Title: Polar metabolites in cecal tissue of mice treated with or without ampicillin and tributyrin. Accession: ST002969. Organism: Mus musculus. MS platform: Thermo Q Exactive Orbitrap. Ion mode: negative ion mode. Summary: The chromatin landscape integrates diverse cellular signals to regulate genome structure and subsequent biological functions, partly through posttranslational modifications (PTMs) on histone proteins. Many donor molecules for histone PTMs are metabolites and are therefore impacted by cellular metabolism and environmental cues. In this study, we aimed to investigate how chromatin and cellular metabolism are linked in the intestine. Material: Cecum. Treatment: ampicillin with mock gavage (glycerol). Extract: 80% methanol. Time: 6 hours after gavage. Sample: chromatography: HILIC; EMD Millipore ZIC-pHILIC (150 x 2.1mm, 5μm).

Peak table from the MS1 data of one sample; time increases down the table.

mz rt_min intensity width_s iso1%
433.044 17.34 7.4e4 26 -
481.050 17.35 1.3e5 15 18
362.051 17.37 4.8e5 15 -
72.995 17.37 1.3e5 13 -
460.028 17.38 7.0e4 17 -
469.030 17.38 5.7e4 13 -
106.041 17.41 2.4e5 13 -
525.035 17.41 9.4e4 25 33
128.010 17.47 4.0e5 42 -
182.997 17.47 2.0e5 19 -
242.034 17.47 1.0e5 17 -
423.022 17.47 5.6e4 13 -
335.062 17.47 5.0e4 36 -
439.054 17.47 4.7e5 13 16
455.085 17.47 2.4e5 13 16
469.101 17.47 6.5e4 17 19
454.089 17.47 6.3e4 13 -
152.986 17.50 3.6e5 19 4
202.997 17.50 7.1e4 39 -
79.957 17.50 5.2e4 11 -
652.172 17.51 1.5e5 15 27
620.021 17.51 1.2e5 17 14
536.069 17.51 1.1e5 15 18
840.046 17.51 5.2e4 13 35
420.045 17.53 7.7e4 13 20
551.071 17.54 6.4e4 19 39
152.002 17.57 5.0e5 17 4
404.014 17.57 1.0e5 15 -
256.086 17.57 6.0e4 104 -
175.036 17.60 1.3e5 14 -
241.059 17.60 1.0e5 37 -
426.011 17.60 7.0e4 17 -
216.928 17.60 5.1e4 59 -
456.022 17.60 6.0e4 12 14
221.030 17.63 2.2e5 15 9
164.957 17.63 1.2e5 54 -
356.999 17.63 6.7e4 12 -
519.053 17.64 5.1e4 14 16
106.041 17.66 2.3e5 8 -
123.902 17.66 1.2e5 68 -
381.985 17.66 1.1e5 17 11
393.008 17.66 1.1e5 25 17
254.991 17.66 6.9e4 17 -
59.014 17.66 5.6e4 6 -
515.126 17.67 1.3e5 27 22
441.070 17.67 6.6e4 17 14
213.007 17.69 1.7e5 21 -
72.996 17.69 1.1e5 14 -
318.094 17.69 9.5e4 14 -
445.016 17.70 1.2e5 15 11
217.976 17.73 1.9e5 17 8
282.963 17.73 5.8e4 23 -
188.982 17.76 5.2e4 31 -
370.979 17.79 2.1e5 15 10
275.088 17.79 8.1e4 14 -
100.988 17.79 5.4e4 8 -
873.274 17.80 4.0e5 17 32
395.023 17.82 5.0e5 15 10
118.999 17.82 3.2e5 21 -
427.053 17.82 1.3e5 13 12
72.995 17.82 1.1e5 12 -
419.068 17.82 6.1e4 13 -
389.013 17.82 5.4e4 12 -
402.011 17.82 5.3e4 17 -
765.101 17.83 9.5e4 21 57
84.991 17.86 7.3e4 90 -
225.007 17.86 5.4e4 31 -
447.066 17.86 6.1e4 13 12
243.062 17.89 2.9e5 15 8
261.073 17.89 2.9e5 15 10
120.994 17.89 5.9e4 21 -
106.041 17.92 2.5e5 12 -
291.018 17.92 2.4e5 17 12
371.538 17.92 2.1e5 17 33
107.036 17.92 1.0e5 12 -
304.079 17.92 6.2e4 15 -
475.061 17.93 2.2e5 13 13
546.075 17.93 1.3e5 17 45
554.062 17.93 8.9e4 19 37
766.066 17.93 7.0e4 15 25
289.068 17.95 4.2e5 13 10
271.057 17.95 2.7e5 15 12
170.991 17.95 2.0e5 23 -
72.996 17.95 9.8e4 23 -
313.004 17.95 6.6e4 25 -
643.117 17.96 2.3e5 17 26
525.078 17.96 5.9e4 17 40
104.035 17.98 1.7e5 59 -
136.007 17.98 1.1e5 15 -
230.997 17.98 9.2e4 17 -
494.096 17.99 5.2e4 19 20
146.046 18.02 3.4e5 97 -
147.030 18.02 1.9e5 51 -
90.028 18.02 1.8e5 142 -
207.992 18.02 9.1e4 13 -
149.009 18.02 8.7e4 23 -
217.980 18.02 7.9e4 15 -
190.036 18.02 6.9e4 17 -
247.057 18.05 2.4e5 15 -
229.046 18.05 2.1e5 15 9
